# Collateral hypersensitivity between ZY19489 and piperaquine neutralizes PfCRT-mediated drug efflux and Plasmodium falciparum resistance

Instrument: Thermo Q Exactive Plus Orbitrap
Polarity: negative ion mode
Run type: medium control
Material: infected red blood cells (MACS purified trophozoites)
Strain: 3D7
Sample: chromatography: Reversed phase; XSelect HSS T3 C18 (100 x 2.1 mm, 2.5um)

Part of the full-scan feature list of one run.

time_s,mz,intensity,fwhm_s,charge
860,227.965,6.3e5,5,1
860,165.020,1.2e5,6,-
860,702.850,1.2e5,10,-
861,191.093,5.9e5,22,-
861,170.943,1.8e5,5,-
861,235.073,1.3e5,5,-
862,248.998,1.1e5,6,-
863,548.868,2.1e5,14,-
863,137.061,7.3e4,11,-
863,534.871,7.1e4,13,-
863,388.869,9.9e4,20,-
863,268.192,8.6e4,11,-
863,237.075,6.5e4,15,-
863,190.036,6.3e4,5,-
864,372.903,5.2e5,29,-
864,141.092,3.8e5,89,-
864,171.139,3.7e5,92,-
864,200.987,3.0e5,5,-
864,162.056,3.0e5,6,1
864,190.051,1.9e5,7,-
864,158.010,1.8e5,6,-
864,211.970,1.3e5,5,-
864,153.056,1.3e5,9,-
864,160.936,8.8e4,19,-
865,358.907,2.3e5,29,-
865,219.143,1.1e5,33,-
865,112.004,7.8e4,5,-
865,357.911,6.8e4,19,-
865,158.119,1.5e5,62,-
865,214.969,1.3e5,75,-
865,213.114,7.5e4,20,-
865,183.989,7.3e4,6,-
865,155.075,6.1e4,12,-
866,261.096,1.1e5,16,-
866,156.067,9.5e4,25,-
866,168.982,7.5e4,7,-
866,189.077,3.0e5,10,-
867,185.082,2.4e5,16,-
867,188.036,1.5e5,6,-
867,199.098,1.0e5,10,-
